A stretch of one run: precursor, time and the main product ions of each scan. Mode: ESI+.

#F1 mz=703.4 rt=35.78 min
strong (>30%): 419.2 419.2 658.8 703.4
medium (5-30%): 227.0 290.2 327.2 420.2 537.4 567.0 596.7 613.3 624.7 656.2 677.7 699.1 699.9 700.8

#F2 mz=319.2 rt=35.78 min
strong (>30%): 63.4 236.1 251.4 257.2 271.1 275.2 276.2 284.2 284.2 319.2
medium (5-30%): 86.0 157.1 169.1 173.1 266.4 284.7 293.3 319.3

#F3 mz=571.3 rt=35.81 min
strong (>30%): 166.6 215.8 226.9 282.9 296.1 430.9 569.3 571.3 571.4
medium (5-30%): 241.2 269.2 321.3 324.9 410.9 471.2 522.0 569.4 571.6

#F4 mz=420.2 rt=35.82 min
strong (>30%): 233.2 296.2 419.9 420.2 420.3
medium (5-30%): 56.0 145.4 149.0 240.9 256.5 329.3 348.2 351.3 371.2 386.2 401.8 409.3 417.2

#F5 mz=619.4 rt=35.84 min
strong (>30%): 319.2 364.2 396.2 397.9 576.3 583.4 589.8 616.3 617.4 619.4 619.4
medium (5-30%): 113.5 205.0 227.0 387.1 453.8 486.8 616.4

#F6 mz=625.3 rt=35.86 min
strong (>30%): 199.1 249.1 325.3 424.9 541.7 607.3 625.1 625.3
medium (5-30%): 183.2 226.9 310.3 441.2 512.8 579.9 581.3 606.7 622.5 623.4

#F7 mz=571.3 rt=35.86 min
strong (>30%): 159.0 177.2 241.0 257.2 306.9 322.9 329.2 458.8 524.0 547.0 568.5 569.3 571.3 571.4
medium (5-30%): 259.0 385.9 513.1 556.3

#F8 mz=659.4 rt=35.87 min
strong (>30%): 209.0 234.1 301.9 306.1 316.8 329.3 332.2 369.0 391.3 456.4 460.8 474.8 499.2 618.6 623.7 657.4 659.4 659.8

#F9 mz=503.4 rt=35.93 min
strong (>30%): 503.4
medium (5-30%): 114.1 118.9 189.1 214.0 223.1 292.3 335.3 337.3 342.3 359.2 373.2 387.2 404.0 421.2 461.8 500.4 501.4

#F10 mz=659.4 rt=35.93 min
strong (>30%): 120.4 255.2 327.1 351.2 369.1 394.9 411.9 418.2 457.8 588.3 591.5 598.2 622.2 622.6 656.7 657.4 659.4 659.5

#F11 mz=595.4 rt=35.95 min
strong (>30%): 595.4
medium (5-30%): 133.1 135.0 156.1 166.1 227.2 255.2 296.2 344.2 349.2 353.2 500.8 509.3 521.3 547.3 591.9 592.4 593.4

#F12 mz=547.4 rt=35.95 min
strong (>30%): 547.4
medium (5-30%): 102.1 149.0 185.8 216.9 279.2 296.3 312.8 326.2 381.3 413.1 460.3 544.4 545.4 545.4 545.8 547.3 547.4

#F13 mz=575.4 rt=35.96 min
strong (>30%): 539.3 553.4 572.3 575.4 575.4
medium (5-30%): 197.1 228.3 277.1 301.1 371.2 460.8 477.3 533.3 558.3 569.1 572.4 573.4 575.5

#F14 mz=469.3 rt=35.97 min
strong (>30%): 162.1 178.2 200.1 209.2 232.1 241.1 313.3 326.5 381.3 435.2 449.8 452.4 467.3 467.5 467.8 469.1 469.3 469.3

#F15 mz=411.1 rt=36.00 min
strong (>30%): 169.1 259.9 263.1 369.2 371.2 373.3 410.9 411.1
medium (5-30%): 153.9 314.0 327.2 362.3 363.9 370.3 390.1 408.5 409.3 411.2

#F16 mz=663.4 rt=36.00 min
strong (>30%): 214.2 661.5 663.4
medium (5-30%): 84.3 133.1 214.3 236.4 255.2 281.2 311.3 426.2 526.3 568.9 574.7 643.4 651.4 660.4 661.4

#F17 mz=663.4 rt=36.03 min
strong (>30%): 52.9 121.0 133.1 193.1 193.1 224.2 230.0 282.3 284.9 341.2 565.8 592.3 603.1 639.4 642.4 648.7 661.5 663.4

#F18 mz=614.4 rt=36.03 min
strong (>30%): 177.1 178.1 202.4 221.1 226.9 256.2 368.3 469.3 567.1 573.0 575.3 593.4 611.3 611.4 611.8 612.3 612.8 614.8

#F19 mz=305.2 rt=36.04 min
strong (>30%): 283.7 305.2 305.2 305.2 305.3
medium (5-30%): 149.0 155.0 166.1 197.2 203.6 204.2 233.2 245.8 247.1 269.3 286.3 303.2 305.0

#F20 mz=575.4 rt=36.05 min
strong (>30%): 575.4
medium (5-30%): 221.1 291.2 298.9 322.9 335.4 341.0 347.8 375.2 397.2 410.9 461.1 500.8 544.9 551.8 555.3 572.3 573.4

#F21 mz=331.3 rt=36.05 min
strong (>30%): 91.1 130.0 147.1 166.0 224.1 227.1 238.9 239.0 240.9 277.1 306.9 310.2 315.2 319.1 329.2 331.2 331.2 331.3

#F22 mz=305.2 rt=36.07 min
strong (>30%): 305.2 305.3
medium (5-30%): 121.0 127.4 153.0 212.0 213.2 231.6 266.2 269.0 280.2 282.7 285.1 285.1 289.2 294.2 305.2 305.4

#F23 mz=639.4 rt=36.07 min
strong (>30%): 639.4
medium (5-30%): 97.8 153.0 171.1 281.2 361.9 366.0 366.5 380.9 388.5 513.3 569.3 580.8 635.4 635.8 636.4 637.5 639.2

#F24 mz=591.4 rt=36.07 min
strong (>30%): 105.7 147.1 191.1 242.9 247.2 280.2 305.2 307.3 394.8 450.1 523.8 542.9 560.8 591.4 591.5
medium (5-30%): 311.2 440.9 528.3

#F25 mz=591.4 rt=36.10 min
strong (>30%): 589.3 591.4
medium (5-30%): 184.9 199.6 272.5 274.4 305.2 310.3 324.8 388.9 523.5 537.0 542.8 550.1 574.4 579.1 589.4 589.5

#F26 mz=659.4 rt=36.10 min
strong (>30%): 48.4 282.9 298.3 311.2 352.7 483.8 492.3 577.4 614.2 655.3 656.5 657.4 657.8 659.1 659.4 659.5
medium (5-30%): 597.8 598.2

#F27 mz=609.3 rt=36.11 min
strong (>30%): 185.1 186.1 470.3 565.8 596.4 607.4 609.3
medium (5-30%): 227.2 255.2 282.3 311.3 323.9 341.2 404.3 421.9 606.7 606.9 609.1

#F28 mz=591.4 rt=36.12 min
strong (>30%): 305.2 591.4
medium (5-30%): 124.1 177.1 214.2 307.3 313.3 322.9 336.0 357.9 391.3 440.8 452.8 457.9 519.9 560.3 588.5 589.5

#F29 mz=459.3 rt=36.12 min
strong (>30%): 115.0 223.1 270.1 273.8 280.9 315.2 416.3 420.2 439.2 457.3 459.3
medium (5-30%): 122.0 187.0 240.9 305.2 390.3 396.6 447.2

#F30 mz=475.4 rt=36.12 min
strong (>30%): 121.0 138.1 153.0 155.0 172.0 206.1 239.1 244.1 305.2 326.3 346.8 391.3 431.2 464.8 475.3 475.4 475.4 475.8

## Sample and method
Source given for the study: mouse
Mass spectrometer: maXis
Data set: Autism MIA mouse model 20140808
